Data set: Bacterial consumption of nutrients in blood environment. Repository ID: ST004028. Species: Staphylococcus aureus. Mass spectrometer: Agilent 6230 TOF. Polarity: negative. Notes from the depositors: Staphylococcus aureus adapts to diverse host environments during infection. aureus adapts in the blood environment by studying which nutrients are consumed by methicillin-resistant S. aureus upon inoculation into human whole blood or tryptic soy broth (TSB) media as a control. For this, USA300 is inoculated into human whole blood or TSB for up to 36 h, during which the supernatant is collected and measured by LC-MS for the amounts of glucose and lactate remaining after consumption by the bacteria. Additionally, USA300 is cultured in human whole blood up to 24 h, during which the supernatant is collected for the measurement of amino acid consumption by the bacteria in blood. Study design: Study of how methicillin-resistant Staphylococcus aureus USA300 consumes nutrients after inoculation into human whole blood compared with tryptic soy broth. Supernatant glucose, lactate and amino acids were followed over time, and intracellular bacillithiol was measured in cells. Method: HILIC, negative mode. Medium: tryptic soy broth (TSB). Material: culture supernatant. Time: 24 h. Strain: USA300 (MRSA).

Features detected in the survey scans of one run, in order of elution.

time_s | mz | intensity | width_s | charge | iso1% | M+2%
350 | 685.866 | 6.9e3 | 70 | 1 | 54 | -
351 | 855.833 | 7.4e3 | 21 | - | - | -
353 | 281.036 | 9.1e3 | 12 | - | - | -
353 | 583.883 | 5.3e3 | 67 | 1 | 45 | -
355 | 213.048 | 1.6e4 | 12 | - | - | -
355 | 145.061 | 1.6e4 | 12 | - | - | -
355 | 84.009 | 1.1e4 | 83 | - | - | -
355 | 1021.681 | 7.4e3 | 10 | - | - | -
357 | 219.097 | 1.1e4 | 12 | - | - | -
358 | 184.062 | 5.2e3 | 77 | - | - | -
359 | 265.129 | 7.4e3 | 33 | - | - | -
359 | 950.356 | 7.3e3 | 24 | - | - | -
359 | 270.144 | 7.2e3 | 15 | - | - | -
359 | 916.364 | 5.9e3 | 26 | - | - | -
359 | 162.068 | 5.8e3 | 60 | - | - | -
359 | 1052.338 | 5.7e3 | 26 | - | - | -
359 | 338.133 | 5.5e3 | 15 | - | - | -
361 | 503.172 | 1.8e4 | 20 | - | - | -
361 | 631.938 | 8.4e3 | 26 | - | - | -
361 | 1107.852 | 6.0e3 | 24 | - | - | -
361 | 1018.344 | 5.7e3 | 26 | - | - | -
362 | 435.187 | 1.6e4 | 22 | 1 | 30 | -
362 | 903.889 | 9.7e3 | 24 | - | - | -
362 | 1138.439 | 9.3e3 | 16 | 1 | 68 | 30
362 | 780.387 | 7.4e3 | 23 | - | - | -
362 | 580.260 | 7.0e3 | 15 | - | - | -
362 | 1175.834 | 6.9e3 | 24 | - | - | -
362 | 571.161 | 6.7e3 | 23 | - | - | -
362 | 572.187 | 6.1e3 | 9 | - | - | -
362 | 678.405 | 5.9e3 | 27 | - | - | -
363 | 984.351 | 6.4e3 | 27 | - | - | -
364 | 746.393 | 7.1e3 | 20 | - | - | -
364 | 814.383 | 6.9e3 | 24 | - | - | -
364 | 882.369 | 6.5e3 | 26 | - | - | -
364 | 118.050 | 5.6e3 | 15 | - | - | -
365 | 292.001 | 1.7e4 | 23 | - | - | -
365 | 551.319 | 1.0e4 | 22 | 1 | 37 | -
365 | 971.876 | 8.6e3 | 23 | - | - | -
365 | 427.977 | 7.6e3 | 25 | - | - | -
365 | 848.374 | 7.0e3 | 26 | - | - | -
365 | 1039.864 | 6.4e3 | 26 | - | - | -
365 | 504.176 | 5.9e3 | 24 | - | - | -
366 | 767.914 | 1.2e4 | 25 | - | - | -
366 | 563.951 | 6.5e3 | 25 | - | - | -
366 | 403.031 | 5.7e3 | 20 | - | - | -
367 | 88.040 | 3.5e4 | 22 | - | - | -
367 | 359.989 | 1.0e4 | 25 | - | - | -
367 | 157.024 | 8.7e3 | 21 | - | - | -
367 | 712.400 | 6.9e3 | 25 | - | - | -
367 | 403.034 | 6.4e3 | 18 | - | - | -
367 | 338.171 | 5.1e3 | 4 | - | - | -
368 | 199.069 | 4.4e4 | 17 | - | - | -
368 | 295.140 | 3.2e4 | 27 | 1 | 22 | -
368 | 311.135 | 2.4e4 | 32 | - | - | -
368 | 835.901 | 1.2e4 | 23 | 1 | 24 | -
368 | 335.045 | 9.4e3 | 16 | - | - | -
368 | 572.180 | 6.4e3 | 6 | - | - | -
368 | 376.904 | 5.4e3 | 50 | - | - | -
368 | 200.067 | 5.1e3 | 14 | - | - | -
369 | 140.985 | 1.0e4 | 41 | - | - | -
369 | 580.866 | 7.5e3 | 65 | - | - | -
370 | 699.926 | 1.2e4 | 24 | 1 | 20 | -
370 | 313.098 | 8.8e3 | 25 | - | - | -
370 | 745.481 | 5.9e3 | 32 | - | - | -
370 | 329.117 | 5.6e3 | 17 | - | - | -
371 | 581.525 | 2.3e4 | 30 | 1 | 42 | -
371 | 170.943 | 1.6e4 | 67 | - | - | -
371 | 782.831 | 1.3e4 | 72 | - | - | -
371 | 352.161 | 1.0e4 | 25 | - | - | -
371 | 345.120 | 9.3e3 | 29 | - | - | -
371 | 512.878 | 6.5e3 | 49 | - | - | -
371 | 444.891 | 5.8e3 | 71 | - | - | -
371 | 609.557 | 5.6e3 | 32 | 1 | 50 | -
372 | 129.975 | 2.0e4 | 59 | - | - | -
372 | 396.099 | 2.0e4 | 22 | 1 | 23 | -
372 | 646.855 | 1.9e4 | 63 | 1 | 21 | 36
372 | 510.880 | 1.7e4 | 66 | - | - | -
372 | 362.203 | 7.8e3 | 24 | - | - | -
372 | 225.014 | 6.7e3 | 16 | - | - | -
372 | 355.140 | 5.8e3 | 10 | - | - | -
372 | 495.964 | 5.4e3 | 26 | - | - | -
373 | 328.112 | 3.0e4 | 23 | - | - | -
373 | 442.893 | 1.6e4 | 69 | - | - | -
373 | 714.843 | 1.6e4 | 69 | - | - | -
373 | 459.326 | 1.4e4 | 197 | - | - | -
373 | 86.986 | 1.2e4 | 74 | - | - | -
373 | 850.819 | 8.5e3 | 74 | - | - | -
373 | 716.842 | 7.6e3 | 59 | - | - | -
373 | 142.980 | 6.5e3 | 34 | - | - | -
373 | 306.156 | 5.6e3 | 21 | - | - | -
373 | 172.942 | 5.5e3 | 78 | - | - | -
374 | 134.045 | 1.7e4 | 29 | - | - | -
374 | 187.965 | 1.7e4 | 28 | 1 | 24 | -
374 | 505.331 | 1.6e4 | 97 | 1 | 37 | -
374 | 104.953 | 1.2e4 | 73 | - | - | -
374 | 312.100 | 1.1e4 | 5 | - | - | -
374 | 464.087 | 8.4e3 | 22 | - | - | -
374 | 699.477 | 7.6e3 | 71 | - | - | -
374 | 572.115 | 6.2e3 | 13 | - | - | -
374 | 267.070 | 6.1e3 | 7 | - | - | -
